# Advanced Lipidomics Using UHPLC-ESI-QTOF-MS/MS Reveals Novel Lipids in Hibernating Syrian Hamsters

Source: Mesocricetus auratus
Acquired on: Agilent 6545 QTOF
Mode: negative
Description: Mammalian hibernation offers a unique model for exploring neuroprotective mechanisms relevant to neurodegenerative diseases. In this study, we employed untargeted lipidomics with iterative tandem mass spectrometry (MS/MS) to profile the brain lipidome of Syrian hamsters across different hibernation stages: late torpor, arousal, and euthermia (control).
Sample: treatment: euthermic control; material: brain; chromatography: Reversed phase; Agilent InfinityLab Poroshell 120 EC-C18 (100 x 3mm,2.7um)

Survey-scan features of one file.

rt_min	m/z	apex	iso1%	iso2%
3.32	429.247	2.2e3	33	72
3.33	606.546	2.9e3	38	18
3.33	656.562	1.1e3	59	-
3.33	659.275	9.8e2	-	-
3.34	169.983	1.0e3	-	-
3.34	120.039	1.0e3	-	-
3.35	324.291	3.4e3	30	-
3.36	480.311	4.9e3	35	-
3.36	562.311	1.0e3	-	-
3.37	360.268	7.4e2	-	-
3.39	365.247	4.3e3	29	34
3.39	585.509	1.8e3	46	-
3.39	611.525	1.5e3	40	-
3.39	397.274	1.1e3	-	-
3.39	102.974	9.0e2	-	-
3.40	349.275	4.8e3	29	-
3.40	375.272	2.0e3	33	31
3.40	613.540	1.7e3	35	-
3.40	441.279	1.5e3	-	-
3.40	395.278	7.8e2	-	-
3.40	439.309	7.2e2	-	-
3.42	434.327	4.5e3	30	-
3.42	423.270	1.1e3	-	-
3.43	463.305	1.6e3	40	-
3.43	556.340	7.8e2	-	-
3.44	469.006	8.5e2	-	-
3.44	530.324	7.9e2	-	-
3.44	487.326	1.0e3	37	-
3.45	664.380	2.6e3	45	-
3.45	746.383	1.8e3	32	-
3.45	828.386	7.5e2	-	-
3.46	319.263	2.0e3	33	-
3.46	517.298	7.5e2	-	-
3.47	506.325	4.2e3	33	-
3.47	1006.009	1.2e3	-	-
3.47	588.326	9.0e2	-	-
3.47	519.290	7.6e2	-	-
3.48	396.217	2.3e3	32	-
3.48	110.007	1.5e3	-	-
3.48	176.949	1.0e3	-	-
3.48	551.008	7.7e2	-	-
3.51	444.878	7.6e2	-	-
3.52	440.285	9.5e2	-	-
3.53	423.271	5.5e3	24	-
3.53	613.540	4.3e3	40	11
3.53	391.232	3.7e3	29	-
3.53	257.239	3.3e3	-	-
3.53	422.274	2.9e3	-	-
3.53	374.275	1.7e3	-	-
3.53	469.300	1.0e3	-	-
3.53	421.276	8.9e2	-	-
3.54	644.315	5.0e3	26	11
3.54	291.199	4.6e3	19	-
3.54	413.234	4.6e3	26	11
3.54	397.274	4.5e3	-	-
3.54	395.279	4.4e3	-	-
3.54	305.215	4.1e3	21	-
3.54	599.525	3.7e3	49	12
3.54	409.242	3.1e3	30	33
3.54	726.318	2.7e3	30	-
3.54	319.231	2.2e3	18	-
3.54	293.177	2.1e3	21	-
3.54	396.280	2.1e3	-	-
3.54	667.533	2.0e3	49	-
3.54	808.321	1.9e3	35	-
3.54	471.334	1.6e3	-	-
3.54	666.297	1.3e3	27	-
3.54	394.281	1.1e3	-	-
3.54	588.307	1.0e3	-	-
3.54	355.267	1.0e3	-	-
3.54	507.352	9.5e2	51	-
3.54	351.251	8.4e2	-	-
3.54	502.290	7.8e2	-	-
3.54	890.323	7.5e2	-	-
3.54	611.525	7.3e2	51	-
3.54	441.278	2.0e3	31	-
3.54	997.013	1.5e3	22	-
3.54	707.545	1.5e3	42	-
3.54	449.257	1.5e3	-	-
3.54	265.147	1.4e3	-	-
3.54	459.236	1.1e3	-	-
3.54	659.547	8.8e2	65	-
3.54	355.284	8.2e2	-	-
3.54	748.299	7.7e2	41	-
3.54	670.311	7.4e2	-	-
3.55	468.303	2.7e3	-	-
3.55	608.392	1.9e3	39	-
3.55	115.920	1.4e3	-	-
3.55	127.054	8.1e2	-	-
3.56	468.281	1.3e3	-	-
3.56	223.020	1.3e3	-	-
3.56	471.277	1.1e3	-	-
3.56	443.260	9.8e2	36	-
3.56	358.251	7.7e2	-	-
3.56	102.974	7.3e2	-	-
3.57	435.288	2.4e3	30	-
3.58	439.306	9.1e2	-	-
3.59	556.340	1.2e3	-	-
3.60	373.308	1.1e3	-	-
3.60	188.959	8.7e2	-	-
